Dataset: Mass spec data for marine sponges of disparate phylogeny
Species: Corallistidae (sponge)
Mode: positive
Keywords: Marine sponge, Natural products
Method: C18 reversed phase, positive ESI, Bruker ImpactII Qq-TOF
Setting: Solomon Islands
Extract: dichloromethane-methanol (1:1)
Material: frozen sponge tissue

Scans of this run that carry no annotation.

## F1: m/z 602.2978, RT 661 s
intense, 50-100%	128.0700
faint, 0-15%	602.2947	600.2811	475.2313	473.2190	287.1550	142.0493	129.0733

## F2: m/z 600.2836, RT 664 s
intense, 50-100%	128.0702
faint, 0-15%	600.2827	475.2315	473.2194	287.1552	142.0494	129.0732

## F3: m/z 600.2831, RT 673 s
intense, 50-100%	128.0701
faint, 0-15%	600.2816	475.2313	473.2196	287.1556	142.0493	129.0732

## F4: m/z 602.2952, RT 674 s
intense, 50-100%	128.0702
faint, 0-15%	602.2951	600.2824	475.2316	474.2222	473.2196	287.1554	142.0495	129.0734

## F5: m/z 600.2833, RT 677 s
intense, 50-100%	128.0701
faint, 0-15%	600.2818	475.2326	474.2220	473.2196	287.1562	142.0494	129.0738

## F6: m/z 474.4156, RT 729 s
intense, 50-100%	474.4139
faint, 0-15%	472.3968	144.1010

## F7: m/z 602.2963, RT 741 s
intense, 50-100%	128.0698
faint, 0-15%	602.2962	600.2819	475.2300	473.2187	287.1549	142.0492	129.0730

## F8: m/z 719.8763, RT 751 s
intense, 50-100%	184.0721
moderate, 15-50%	719.8743
faint, 0-15%	711.3716	710.8660	684.3670	683.8644	259.1070	246.0961	189.1264	185.0757	162.0536	161.1310	137.0593	134.0596

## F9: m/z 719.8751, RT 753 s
intense, 50-100%	184.0720
moderate, 15-50%	719.8734
faint, 0-15%	711.3703	710.8671	683.8638	246.0968	189.1261	185.0753	162.0542

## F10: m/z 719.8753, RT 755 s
intense, 50-100%	184.0723
faint, 0-15%	719.8741	246.0950	185.0760	162.0537

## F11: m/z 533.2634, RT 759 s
intense, 50-100%	531.2611
moderate, 15-50%	533.2607	530.2733	513.2496	477.2320	476.2322	475.2295	458.2058	289.1691	154.0488	142.0488	100.0389
faint, 0-15%	412.2021	370.1558

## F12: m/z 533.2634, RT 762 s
intense, 50-100%	531.2616	475.2289
moderate, 15-50%	533.2607	530.2734	513.2500	477.2317	476.2319	458.2048	412.2016	289.1685	154.0489	142.0488	100.0388
faint, 0-15%	370.1557

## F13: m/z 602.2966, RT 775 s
intense, 50-100%	128.0697
faint, 0-15%	602.2942	600.2822	475.2318	473.2185	287.1549	129.0732

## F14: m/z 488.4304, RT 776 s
intense, 50-100%	488.4295
faint, 0-15%	486.4131	485.3439	189.1262	161.1314	123.1159

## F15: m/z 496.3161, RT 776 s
intense, 50-100%	496.3120	481.3047	441.2737	426.2626	380.2582	338.2101	257.2246	255.2083
moderate, 15-50%	424.2463	408.2515	215.1779	213.1622	109.1008	100.0385

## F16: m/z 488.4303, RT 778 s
intense, 50-100%	488.4296
faint, 0-15%	486.4141	161.1319	144.1009	123.1162

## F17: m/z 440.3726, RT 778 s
intense, 50-100%	440.3718
moderate, 15-50%	85.0281

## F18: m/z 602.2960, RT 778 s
intense, 50-100%	128.0697
faint, 0-15%	602.2939	600.2819	475.2308	473.2189	287.1546	142.0490	129.0727

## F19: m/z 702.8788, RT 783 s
intense, 50-100%	677.3575	676.8561	674.8589
moderate, 15-50%	686.3632	685.8615	684.3656	683.8644	677.8596	675.3600	667.8506	189.1261	162.0537	137.0586	130.0854

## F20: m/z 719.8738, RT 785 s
intense, 50-100%	184.0721
moderate, 15-50%	719.8742
faint, 0-15%	711.3691	710.8688	683.8645	259.1061	246.0970	189.1268	185.0764	162.0536	137.0587

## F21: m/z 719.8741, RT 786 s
intense, 50-100%	184.0720
moderate, 15-50%	719.8745
faint, 0-15%	711.3685	710.8693	246.0962	189.1261	185.0747	162.0542	161.1313	137.0582

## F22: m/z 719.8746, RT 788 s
intense, 50-100%	184.0719
moderate, 15-50%	719.8732
faint, 0-15%	711.3685	710.8674	259.1058	246.0973	189.1257	185.0747	162.0535	161.1311	137.0592	130.0847

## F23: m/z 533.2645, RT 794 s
intense, 50-100%	531.2618	475.2292
moderate, 15-50%	533.2609	530.2734	513.2498	477.2320	476.2317	458.2048	412.2014	289.1680	154.0488	142.0488	100.0389
faint, 0-15%	291.1674

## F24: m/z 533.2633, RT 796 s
intense, 50-100%	531.2605	475.2288
moderate, 15-50%	533.2616	530.2721	513.2480	477.2313	476.2310	458.2039	412.2011	289.1678	154.0486	142.0489
faint, 0-15%	291.1676	100.0386

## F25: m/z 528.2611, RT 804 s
intense, 50-100%	473.2177	287.1546
moderate, 15-50%	528.2598	475.2280	474.2212	456.1918	289.1677	154.0488	142.0488	100.0386
faint, 0-15%	458.2041	412.2018	251.1777	126.0177

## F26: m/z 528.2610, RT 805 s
intense, 50-100%	473.2180	287.1544
moderate, 15-50%	528.2600	475.2285	474.2213	456.1915	412.2019	289.1678	154.0486	142.0487	100.0386
faint, 0-15%	458.2032	251.1780	126.0177

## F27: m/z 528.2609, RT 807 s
intense, 50-100%	473.2175	287.1546
moderate, 15-50%	528.2598	475.2278	474.2211	456.1912	289.1678	154.0486	142.0488	126.0176	100.0385
faint, 0-15%	412.2013	251.1781	245.1076

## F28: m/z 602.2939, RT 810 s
intense, 50-100%	128.0695
faint, 0-15%	602.2932	600.2814	475.2309	473.2175	287.1537	129.0731

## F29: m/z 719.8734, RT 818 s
intense, 50-100%	184.0719
moderate, 15-50%	719.8723
faint, 0-15%	185.0751	162.0537

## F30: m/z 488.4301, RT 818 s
intense, 50-100%	488.4289
faint, 0-15%	485.3422	205.0190	184.0712	124.9988	86.0954

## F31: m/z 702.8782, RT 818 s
intense, 50-100%	677.3574	676.8560	674.8578	162.0536
moderate, 15-50%	686.3623	685.8615	684.3645	683.8632	677.8585	675.3597	667.8499	189.1259	134.0587	130.0848

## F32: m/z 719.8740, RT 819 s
intense, 50-100%	184.0718
moderate, 15-50%	719.8730
faint, 0-15%	185.0747	162.0536

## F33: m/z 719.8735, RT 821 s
intense, 50-100%	184.0718
moderate, 15-50%	719.8740
faint, 0-15%	185.0753	162.0533

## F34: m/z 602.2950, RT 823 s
intense, 50-100%	128.0695
faint, 0-15%	602.2947	600.2805	475.2310	473.2186	287.1548	142.0487	129.0727

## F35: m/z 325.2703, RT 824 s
intense, 50-100%	325.2692
faint, 0-15%	166.0852	140.0696

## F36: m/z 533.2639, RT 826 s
intense, 50-100%	531.2610	475.2279
moderate, 15-50%	533.2620	530.2725	513.2485	477.2318	476.2312	458.2037	412.2015	370.1553	289.1669	154.0486	142.0486	100.0385

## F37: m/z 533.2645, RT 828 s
intense, 50-100%	531.2608	475.2285
moderate, 15-50%	533.2615	530.2723	513.2479	477.2316	476.2318	458.2046	412.2018	289.1682	154.0488	142.0487	100.0387
faint, 0-15%	370.1544

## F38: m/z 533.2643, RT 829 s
intense, 50-100%	531.2601	475.2281
moderate, 15-50%	533.2610	530.2719	477.2308	476.2311	458.2039	412.2014	370.1547	289.1677	154.0488	142.0486	100.0385
faint, 0-15%	440.1967

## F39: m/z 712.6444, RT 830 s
intense, 50-100%	712.6427	474.4130
moderate, 15-50%	684.3661	675.8619	675.3607	674.8586	475.4168	162.0541	137.0585
faint, 0-15%	683.8646	259.1057	189.1264	134.0589	130.0851

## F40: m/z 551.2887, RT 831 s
intense, 50-100%	551.2872	533.2767
moderate, 15-50%	534.2798
faint, 0-15%	535.2796

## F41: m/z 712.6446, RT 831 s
intense, 50-100%	712.6426	474.4132
moderate, 15-50%	684.3664	675.8611	675.3595	674.8580	475.4168	162.0535	137.0585
faint, 0-15%	683.8630	259.1062	189.1261	161.1316	134.0589

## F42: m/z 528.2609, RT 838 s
intense, 50-100%	473.2175	287.1540
moderate, 15-50%	528.2596	475.2272	474.2207	456.1915	412.2012	289.1674	154.0485	142.0486	126.0175	100.0384
faint, 0-15%	458.2031	251.1774

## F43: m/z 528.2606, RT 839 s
intense, 50-100%	473.2173	287.1541
moderate, 15-50%	528.2597	475.2278	474.2209	456.1909	289.1681	154.0486	142.0484	126.0175	100.0385
faint, 0-15%	458.2034	412.2002	251.1774

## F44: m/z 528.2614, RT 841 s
intense, 50-100%	473.2184	287.1545
moderate, 15-50%	528.2603	475.2284	474.2210	456.1914	289.1678	154.0488	142.0488	100.0385
faint, 0-15%	458.2043	412.2012	251.1779	126.0177

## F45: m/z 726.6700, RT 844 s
intense, 50-100%	394.3268
moderate, 15-50%	726.6677	395.3300	184.0716	162.1112
faint, 0-15%	724.6489	396.3326	353.2641	313.2711	144.1006

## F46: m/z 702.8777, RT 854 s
intense, 50-100%	677.3573	676.8555	674.8583	184.0719	162.0534
moderate, 15-50%	686.3616	685.8610	684.3652	683.8637	677.8587	675.3590	667.8496	189.1259	137.0585

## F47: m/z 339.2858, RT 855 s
intense, 50-100%	339.2848
faint, 0-15%	126.0536

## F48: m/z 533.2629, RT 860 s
intense, 50-100%	531.2602	475.2285
moderate, 15-50%	533.2606	530.2711	477.2308	476.2318	458.2041	412.2009	370.1546	289.1674	154.0484	142.0486	100.0384
faint, 0-15%	440.1961

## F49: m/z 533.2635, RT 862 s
intense, 50-100%	531.2608	475.2274
moderate, 15-50%	533.2606	530.2722	477.2313	476.2299	458.2032	412.2009	289.1677	154.0482	142.0487	100.0386
faint, 0-15%	513.2493	440.1955

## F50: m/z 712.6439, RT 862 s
intense, 50-100%	712.6424	474.4126
moderate, 15-50%	675.3602	674.8581	475.4162
faint, 0-15%	684.3657	683.8639	675.8600	189.1252	162.1109	162.0530	137.0585	134.0587	130.0850

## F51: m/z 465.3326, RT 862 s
intense, 50-100%	465.3314
faint, 0-15%	447.3207	85.0281

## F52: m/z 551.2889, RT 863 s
intense, 50-100%	551.2872	533.2766
moderate, 15-50%	534.2797
faint, 0-15%	535.2789

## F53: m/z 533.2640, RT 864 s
intense, 50-100%	531.2603	475.2271
moderate, 15-50%	533.2601	530.2724	477.2312	476.2308	458.2026	412.2013	289.1674	154.0484	142.0485	100.0386
faint, 0-15%	513.2486	440.1960

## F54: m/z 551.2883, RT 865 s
intense, 50-100%	551.2874	533.2771
moderate, 15-50%	534.2802
faint, 0-15%	535.2781

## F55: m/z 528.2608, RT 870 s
intense, 50-100%	473.2177	287.1540
moderate, 15-50%	528.2603	475.2259	474.2212	456.1913	289.1674	154.0483	142.0486	126.0174	100.0385
faint, 0-15%	412.2002	288.1576	251.1776

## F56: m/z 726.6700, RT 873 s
intense, 50-100%	726.6678	184.0717
moderate, 15-50%	313.2718	162.1107	144.1000
faint, 0-15%	724.6491	723.5577	474.4132	314.2755	203.1370	186.0760	185.0748	146.9803	86.0960

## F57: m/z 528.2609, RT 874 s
intense, 50-100%	473.2176
moderate, 15-50%	528.2599	475.2268	474.2207	456.1917	289.1684	287.1541	154.0483	142.0484	100.0384
faint, 0-15%	458.2034	412.2008	251.1775	126.0173

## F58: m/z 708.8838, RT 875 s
intense, 50-100%	184.0718
moderate, 15-50%	706.5347	699.8766	684.8655	684.3653	683.8644	675.8627	675.3606	674.8582	474.4131	189.1260	162.0534	137.0584
faint, 0-15%	259.1058

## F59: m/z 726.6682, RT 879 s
intense, 50-100%	726.6671	723.3360	184.0717	162.1115
moderate, 15-50%	724.6476	724.3410	313.2720	144.1004
faint, 0-15%	474.4148	314.2749	203.1374	185.0749	163.1134	146.9800

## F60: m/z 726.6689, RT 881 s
intense, 50-100%	726.6677	184.0720	162.1110
moderate, 15-50%	724.6500	724.3399	723.3370	313.2719	144.1006
faint, 0-15%	474.4149	314.2752	203.1380	201.1212	185.0747	130.0850

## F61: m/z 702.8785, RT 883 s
intense, 50-100%	677.3571	676.8556	674.8590	184.0716	162.0536
moderate, 15-50%	686.3618	685.8611	684.3651	683.8630	677.8581	675.3589	189.1262	137.0585	130.0849

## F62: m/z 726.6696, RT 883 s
intense, 50-100%	726.6675	184.0717
moderate, 15-50%	724.6498	313.2726	162.1110	144.1007
faint, 0-15%	723.5605	723.3350	474.4120	314.2765	203.1370	186.0766	185.0744	130.0847

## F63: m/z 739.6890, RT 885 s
intense, 50-100%	739.6886	184.0717	146.9800
moderate, 15-50%	537.4852
faint, 0-15%	737.6742	736.6329	736.5707	634.6104	559.4662	185.0741	162.1108	144.1004	109.1001	86.0956

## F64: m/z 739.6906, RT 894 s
intense, 50-100%	739.6885	184.0718	146.9804
moderate, 15-50%	559.4680	537.4858	162.1110	86.0958
faint, 0-15%	737.6724	736.6335	736.5693	683.4586	185.0754	144.1004	95.0849

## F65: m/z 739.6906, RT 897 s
intense, 50-100%	739.6884	184.0715	146.9804
moderate, 15-50%	537.4849
faint, 0-15%	737.6722	737.5493	736.6319	736.5648	559.4679	185.0751	162.1107	144.1005	95.0849	86.0957

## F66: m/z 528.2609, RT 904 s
intense, 50-100%	473.2176	287.1546	142.0487
moderate, 15-50%	528.2599	475.2265	474.2210	456.1916	289.1674	154.0486	100.0385
faint, 0-15%	412.2010	288.1576	251.1775	126.0178

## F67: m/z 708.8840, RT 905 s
intense, 50-100%	683.8635	675.3605	674.8582	474.4134	184.0720
moderate, 15-50%	706.5354	699.8766	684.8679	684.3651	675.8615	259.1054	189.1260	162.0534	137.0585

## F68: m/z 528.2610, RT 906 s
intense, 50-100%	473.2177	287.1543	142.0485
moderate, 15-50%	528.2596	475.2260	474.2211	456.1914	289.1665	154.0485	100.0384
faint, 0-15%	412.2008	288.1578	251.1777	126.0177

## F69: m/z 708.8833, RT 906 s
intense, 50-100%	684.3654	683.8641	674.8592	474.4127	184.0719
moderate, 15-50%	706.5342	699.8768	684.8662	675.8631	675.3596	259.1054	189.1257	162.0540	137.0584

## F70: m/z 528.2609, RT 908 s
intense, 50-100%	473.2178	287.1542
moderate, 15-50%	528.2597	475.2269	474.2214	456.1913	289.1668	142.0485	126.0172	100.0385
faint, 0-15%	412.2014	251.1768	245.1074	154.0484

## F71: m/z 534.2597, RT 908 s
intense, 50-100%	534.2565	532.2675	531.2601	515.2430	477.2306
moderate, 15-50%	516.2467	513.2471	478.2326	476.2298	460.2044	291.1674	289.1679	154.0488	100.0386

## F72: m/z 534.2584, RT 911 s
intense, 50-100%	534.2567	531.2599	515.2422
moderate, 15-50%	532.2664	516.2457	500.2187	477.2316	476.2323	291.1673	289.1685
faint, 0-15%	458.2067	154.0483	142.0488	100.0385

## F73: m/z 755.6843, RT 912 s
intense, 50-100%	755.6833	184.0719	146.9804
moderate, 15-50%	753.6423	752.6366	551.5016	502.4081
faint, 0-15%	573.4819	503.4118	236.1475	168.0775	109.1006	95.0848	86.0959

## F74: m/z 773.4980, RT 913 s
intense, 50-100%	109.1003
moderate, 15-50%	773.4958	184.0718	149.0949
faint, 0-15%	639.4020	579.3809	161.0947	147.0792	145.0999	135.0792	127.1107	121.0999	119.0842	110.1043

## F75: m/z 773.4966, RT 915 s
intense, 50-100%	109.1001
moderate, 15-50%	773.4953	184.0715	149.0947
faint, 0-15%	639.4012	579.3807	161.0946	147.0791	145.0993	135.0790	127.1104	121.1001	119.0843	110.1032

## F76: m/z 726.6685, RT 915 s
intense, 50-100%	726.6679	162.1108
moderate, 15-50%	313.2722	184.0717	144.1006
faint, 0-15%	724.6498	474.4132	314.2745	203.1368	201.1216	186.0763	185.0755	163.1143	130.0849

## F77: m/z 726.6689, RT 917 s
intense, 50-100%	726.6677
moderate, 15-50%	313.2717	184.0719	162.1109	144.1001
faint, 0-15%	724.6493	723.5591	474.4128	353.3003	314.2741	203.1371	201.1220	185.0751	130.0856

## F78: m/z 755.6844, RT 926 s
intense, 50-100%	755.6828	184.0717	146.9803
moderate, 15-50%	753.6403	752.6366	502.4090	236.1478
faint, 0-15%	551.5018	503.4096	488.3911	486.3748	168.0773	162.1114	86.0961

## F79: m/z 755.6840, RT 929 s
intense, 50-100%	755.6820	184.0719	146.9806
moderate, 15-50%	753.6408	752.6368	502.4075	236.1477
faint, 0-15%	551.4998	503.4107	488.3924	486.3748	162.1110	144.1006	86.0957

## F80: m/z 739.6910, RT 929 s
intense, 50-100%	739.6888	184.0719	146.9805
moderate, 15-50%	736.5742	537.4854	185.0751	162.1114
faint, 0-15%	737.6713	736.6353	559.4686	381.2949	186.0762	144.1006	86.0957

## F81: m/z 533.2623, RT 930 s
intense, 50-100%	531.2612	475.2283
moderate, 15-50%	533.2585	530.2723	513.2482	477.2313	476.2323	458.2043	412.2014	289.1675	154.0484	142.0484	100.0383
faint, 0-15%	291.1667

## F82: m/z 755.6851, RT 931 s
intense, 50-100%	755.6827	184.0719
moderate, 15-50%	753.6392	752.6376	502.4084	236.1475	146.9804
faint, 0-15%	503.4107	488.3911	486.3761	168.0774	162.1114	144.1011	86.0963

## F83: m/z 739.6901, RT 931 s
intense, 50-100%	739.6879	381.2953	184.0717
moderate, 15-50%	382.2988	146.9809
faint, 0-15%	737.6706	736.6348	736.5739	537.4848	313.2732	185.0747	162.1107	144.1001	86.0959

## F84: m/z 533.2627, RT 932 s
intense, 50-100%	531.2604	475.2292
moderate, 15-50%	533.2586	530.2730	513.2478	477.2306	476.2300	458.2027	412.2007	291.1672	289.1685	154.0488	142.0490	100.0386

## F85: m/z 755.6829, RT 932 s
intense, 50-100%	755.6815	752.6365	184.0715
moderate, 15-50%	753.6390	502.4073	236.1471
faint, 0-15%	503.4120	488.3929	486.3750	484.3978	473.4293	168.0760	162.1108	144.1008

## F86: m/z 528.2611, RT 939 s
intense, 50-100%	475.2286	473.2174	287.1543
moderate, 15-50%	528.2596	474.2207	456.1908	289.1684	154.0487	142.0487	100.0384
faint, 0-15%	513.2487	476.2325	458.2046	412.2009

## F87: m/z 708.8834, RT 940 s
intense, 50-100%	353.3009	184.0717
moderate, 15-50%	474.4128	381.2958
faint, 0-15%	706.5341	705.5874	684.3635	683.8624	675.3583	674.8590	537.5212	354.3044	313.2721	162.0538

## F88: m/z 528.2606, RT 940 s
intense, 50-100%	473.2176
moderate, 15-50%	528.2597	475.2279	474.2212	456.1916	289.1685	287.1541	154.0484	142.0485	100.0384
faint, 0-15%	513.2485	458.2038	412.2016	126.0174

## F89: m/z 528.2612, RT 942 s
intense, 50-100%	473.2177	287.1540
moderate, 15-50%	528.2601	475.2271	474.2213	456.1915	289.1678	154.0482	142.0486	100.0385
faint, 0-15%	458.2039	412.2008	251.1773	126.0174

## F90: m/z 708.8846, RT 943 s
intense, 50-100%	474.4134	184.0718
moderate, 15-50%	684.3651	683.8640	675.3592	674.8588	381.2954	353.3005
faint, 0-15%	706.5352	705.5855	475.4152	259.1054	162.0538	137.0587

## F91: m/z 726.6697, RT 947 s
intense, 50-100%	726.6675	162.1111
moderate, 15-50%	184.0719	144.1006
faint, 0-15%	724.6498	488.4293	474.4136	367.3157	313.2720	203.1378	201.1220	163.1139	130.0851	100.0747
